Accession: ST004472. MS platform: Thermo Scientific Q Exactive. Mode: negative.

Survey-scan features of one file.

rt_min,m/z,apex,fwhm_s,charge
3.01,422.162,1.5e6,5,1
3.01,285.207,1.1e6,4,1
3.01,525.281,1.1e6,5,-
3.02,568.267,1.1e6,6,1
3.02,595.288,9.7e5,5,1
3.02,305.160,9.0e5,5,1
3.03,578.301,1.5e7,6,1
3.03,530.301,1.4e7,6,1
3.03,554.302,6.3e6,5,1
3.03,500.278,5.4e6,5,1
3.03,524.278,3.7e6,5,-
3.03,602.303,3.6e6,6,1
3.03,172.040,3.2e6,7,1
3.03,452.278,2.8e6,5,1
3.03,480.309,1.7e6,6,1
3.03,476.278,1.2e6,5,1
3.03,204.066,1.0e6,7,1
3.03,159.056,9.7e5,6,1
3.03,632.300,9.0e5,6,1
3.03,558.333,6.4e6,6,1
3.03,556.318,1.7e6,6,1
3.05,604.298,9.4e5,6,1
3.05,533.301,1.2e6,6,-
3.18,71.013,1.6e6,19,1
3.27,70.946,9.9e5,21,-
3.29,224.067,1.0e6,21,1
3.30,406.167,3.8e7,34,1
3.32,94.925,1.2e6,38,-
3.36,85.999,1.7e6,35,-
3.37,92.928,1.8e6,39,-
3.37,141.017,1.4e6,34,-
3.98,158.061,4.8e6,38,1
4.04,80.917,1.7e6,30,-
4.04,78.919,1.5e6,31,-
4.09,293.176,1.5e6,18,1
4.18,157.123,1.1e6,12,1
4.20,248.997,2.8e6,19,-
4.24,143.107,2.9e6,7,1
4.29,241.073,2.2e6,4,1
4.31,72.943,1.2e6,12,-
4.32,70.946,1.6e6,11,-
4.32,95.025,1.3e6,5,1
4.34,87.008,1.8e6,24,-
4.35,406.436,8.7e5,2,1
4.35,405.902,1.3e6,3,1
4.35,514.283,1.2e6,13,1
4.38,406.167,2.1e8,13,1
4.38,442.143,4.2e6,14,-
4.38,849.317,1.9e6,14,1
4.38,406.430,1.7e6,3,1
4.38,366.161,1.5e6,16,1
4.38,444.139,1.3e6,16,1
4.40,443.146,1.1e6,16,-
4.41,378.132,1.1e6,14,-
4.43,406.427,1.5e6,6,1
4.45,405.901,1.3e6,5,-
4.47,405.907,1.1e6,4,-
4.51,70.946,1.6e6,8,-
4.63,70.946,1.9e6,7,-
4.75,254.981,1.7e6,33,-
6.57,168.066,4.3e6,94,-
6.67,204.043,1.1e6,90,-
6.79,150.056,1.4e6,93,-
7.00,293.176,3.2e6,14,1
7.01,329.152,1.1e6,13,1
7.17,287.612,1.3e6,4,2
7.17,288.619,8.9e5,4,2
7.18,219.037,2.2e6,58,-
7.18,295.609,1.1e6,5,2
7.19,512.268,2.8e6,4,1
7.19,524.278,1.4e6,4,1
7.19,554.345,1.1e6,3,1
7.19,480.309,9.9e5,4,1
7.20,514.284,1.6e7,4,1
7.20,530.301,1.3e7,4,1
7.20,578.301,1.2e7,4,1
7.20,558.333,5.8e6,4,1
7.20,554.301,5.4e6,4,1
7.20,602.301,2.7e6,4,1
7.20,500.278,2.1e6,4,1
7.20,556.317,1.7e6,4,1
7.20,452.278,1.3e6,4,1
7.21,619.288,2.5e6,4,1
7.24,87.009,9.8e5,12,-
7.58,279.039,2.1e6,26,-
7.77,355.984,1.9e6,48,-
7.78,330.481,1.9e6,46,-
7.78,108.920,1.3e6,47,-
7.79,250.976,1.4e6,48,-
7.80,356.983,2.1e6,47,-
7.80,328.484,1.8e6,48,-
7.80,357.981,1.1e6,46,-
7.80,299.985,1.0e6,47,-
7.80,301.982,2.4e6,47,-
7.80,304.063,1.9e6,27,-
7.82,246.982,1.2e6,48,-
7.83,70.946,7.7e6,48,-
7.83,87.972,7.0e6,47,-
7.83,193.979,7.0e6,48,-
7.83,354.986,1.9e6,47,-
7.83,331.480,1.1e6,46,-
7.83,382.486,8.7e5,47,-
7.83,195.976,9.1e6,48,-
7.83,72.943,6.2e6,47,-
7.83,197.973,4.5e6,48,-
7.83,329.483,2.3e6,47,-
7.84,302.066,5.9e6,27,-
7.85,327.486,1.0e6,46,-
7.86,383.484,8.7e5,47,-
7.87,498.990,8.7e5,45,-
7.88,142.973,1.1e7,48,-
7.88,123.949,2.3e6,48,-
7.88,125.946,2.3e6,47,-
7.88,303.979,1.9e6,48,-
7.88,462.989,1.5e6,47,-
7.88,409.986,1.4e6,47,1
7.88,407.989,1.0e6,47,-
7.88,199.970,9.9e5,48,-
7.89,106.923,1.3e6,47,-
7.89,74.940,1.1e6,47,-
7.90,140.976,1.1e7,49,-
7.90,89.969,4.8e6,48,-
7.90,144.970,3.7e6,47,-
7.90,248.979,2.1e6,48,-
7.91,464.986,1.1e6,47,1
7.99,124.991,1.5e6,7,-
8.00,101.024,1.2e6,9,-
8.02,216.981,1.8e6,8,-
8.02,92.928,1.6e6,59,-
8.03,144.012,9.6e5,10,1
8.03,100.022,9.3e5,9,1
8.04,94.925,1.1e6,59,-
8.08,157.036,2.6e6,14,1
8.08,132.012,1.4e6,15,-
8.08,139.984,9.3e5,7,-
8.10,129.019,1.3e6,15,-
8.11,122.975,1.4e6,15,1
8.13,160.842,1.5e6,20,-
8.13,162.839,1.3e6,21,1
8.13,261.055,1.3e6,14,-
8.13,155.911,1.0e6,11,1
8.13,228.993,9.7e5,22,1
8.13,142.998,9.1e5,23,1
8.13,258.055,8.8e5,21,1
8.14,226.996,3.0e6,23,-
8.14,134.894,1.4e6,21,-
8.14,134.047,1.3e6,21,-
8.14,182.930,4.7e6,12,1
8.23,209.949,1.1e7,18,1
8.32,197.808,2.0e6,28,-
8.32,195.810,1.6e6,26,1
8.32,199.805,1.0e6,26,-
8.53,103.040,8.5e6,12,1
8.54,89.024,1.0e7,17,1
8.54,92.034,9.1e5,17,-
8.63,189.040,1.1e7,10,-
8.65,190.043,8.7e5,10,-
8.82,254.080,8.1e6,11,1
8.82,146.082,9.8e5,10,1
8.82,281.099,1.1e7,12,1
8.82,437.213,6.5e6,6,1
8.83,218.103,7.8e7,10,1
8.93,203.082,1.0e7,27,-
8.93,582.198,2.5e6,11,-
8.96,204.085,1.3e6,27,-
9.00,164.138,8.7e5,6,1
9.04,119.035,1.3e6,29,-
9.05,164.071,7.0e7,30,1
9.05,147.045,2.8e6,28,-
9.11,130.039,9.5e5,5,-
9.14,160.061,4.7e6,8,1
9.15,130.134,1.1e6,5,-
9.19,130.051,1.3e6,9,1
9.21,146.966,3.7e6,58,-
9.22,130.040,1.4e6,5,-
9.23,116.035,1.8e6,10,-
9.24,130.040,1.3e6,2,1
9.26,349.080,1.3e6,7,-
9.27,582.198,2.5e6,14,1
9.27,130.039,1.5e6,2,-
9.28,201.025,2.3e6,38,1
9.28,268.122,1.3e6,9,1
9.28,130.134,1.7e6,6,1
9.34,231.098,2.0e6,7,1
9.34,185.022,1.0e6,6,-
9.34,146.045,4.3e6,6,1
9.35,128.035,9.1e6,6,1
9.35,187.072,3.9e6,7,1
9.36,237.091,1.6e7,7,1
9.36,337.044,9.8e6,7,1
9.36,360.071,3.3e6,7,1
9.36,305.045,2.0e6,7,1
9.38,216.098,1.9e6,8,1
9.39,130.039,2.2e6,3,-
9.43,116.928,9.2e5,14,-
9.44,130.040,2.5e6,2,-
9.44,136.891,1.3e6,12,-
9.45,134.894,4.4e6,12,-
9.47,130.039,2.7e6,2,-
9.52,94.980,1.4e6,60,-
